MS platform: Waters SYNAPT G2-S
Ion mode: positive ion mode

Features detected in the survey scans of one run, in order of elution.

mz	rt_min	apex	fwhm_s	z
191.143	4.29	4.0e3	6	1
485.191	4.29	1.2e3	7	1
209.154	4.29	1.2e3	6	-
367.173	4.29	1.2e3	5	-
309.159	4.29	1.1e3	5	1
196.954	4.29	6.7e2	36	-
385.184	4.29	6.4e2	10	-
394.222	4.29	5.9e2	6	-
135.080	4.29	5.6e2	8	-
231.137	4.29	4.8e2	8	-
521.099	4.29	4.5e2	6	-
303.120	4.29	4.0e2	5	-
344.148	4.29	3.7e2	11	-
335.022	4.31	3.2e3	22	1
423.140	4.31	9.8e2	8	-
109.065	4.31	7.8e2	7	-
164.038	4.31	4.7e2	8	-
130.050	4.31	4.6e2	5	-
270.171	4.31	4.1e2	9	-
308.146	4.34	2.9e3	5	-
167.107	4.34	1.4e3	5	-
237.148	4.34	9.8e2	6	-
137.133	4.34	9.4e2	4	-
301.071	4.34	8.2e2	7	-
195.138	4.34	6.6e2	7	-
415.192	4.34	5.8e2	5	-
181.123	4.34	5.3e2	5	-
233.118	4.34	3.7e2	6	-
207.101	4.35	5.5e2	8	-
299.128	4.37	1.3e3	5	-
268.154	4.37	1.1e3	7	-
281.116	4.37	1.1e3	4	-
151.112	4.37	9.0e2	5	-
250.145	4.37	5.1e2	7	-
286.108	4.37	5.0e2	4	-
264.122	4.37	4.7e2	10	-
363.104	4.37	3.7e2	7	-
170.061	4.39	1.9e3	4	-
163.076	4.39	8.0e2	4	-
195.101	4.39	7.6e2	7	-
290.136	4.39	4.9e2	6	-
351.017	4.39	4.3e2	15	-
294.132	4.39	3.9e2	7	-
149.060	4.40	1.9e3	5	-
473.104	4.40	1.4e3	5	-
489.072	4.40	7.5e2	4	-
451.123	4.42	2.8e3	5	1
497.068	4.42	5.7e2	5	-
121.065	4.42	5.3e2	11	-
475.087	4.42	5.1e2	4	-
271.060	4.44	9.9e2	20	-
259.097	4.44	5.3e2	9	-
321.036	4.44	3.7e2	3	-
720.415	4.46	5.6e2	5	2
299.094	4.46	3.8e2	7	-
325.212	4.47	3.3e3	4	1
277.047	4.47	2.0e3	5	1
239.059	4.47	1.3e3	5	-
165.092	4.47	7.9e2	4	-
147.009	4.47	5.6e2	4	-
173.084	4.47	5.1e2	8	-
156.016	4.47	4.5e2	4	-
412.142	4.49	5.4e3	5	1
372.238	4.49	2.4e3	5	1
364.139	4.49	1.8e3	5	1
188.107	4.49	1.1e3	4	-
265.143	4.49	1.1e3	8	-
322.126	4.49	9.2e2	5	-
199.075	4.49	7.2e2	5	-
223.094	4.49	6.3e2	5	-
236.111	4.49	6.1e2	6	-
339.018	4.49	5.9e2	5	-
151.075	4.49	5.1e2	5	-
227.071	4.49	4.9e2	3	-
334.168	4.49	4.2e2	5	-
390.122	4.51	2.7e3	5	1
395.077	4.51	1.2e3	6	-
197.063	4.51	1.1e3	5	-
396.110	4.51	1.0e3	3	-
258.084	4.51	7.8e2	8	-
299.127	4.51	7.7e2	4	-
304.115	4.51	4.5e2	5	-
411.043	4.51	4.1e2	4	-
257.081	4.52	7.2e3	5	1
123.045	4.52	6.6e2	4	-
163.039	4.52	5.2e2	5	-
433.126	4.52	4.3e2	4	-
353.065	4.56	1.1e3	6	-
345.188	4.56	4.3e2	10	-
221.154	4.56	3.7e2	9	-
293.135	4.56	3.7e2	6	-
232.181	4.58	1.6e3	5	-
363.137	4.58	8.0e2	6	-
194.117	4.58	6.6e2	9	-
379.168	4.58	6.5e2	6	-
226.143	4.60	2.5e3	5	-
406.186	4.60	2.0e3	5	1
266.137	4.60	1.3e3	7	-
390.155	4.60	7.5e2	5	-
267.137	4.60	5.2e2	8	-
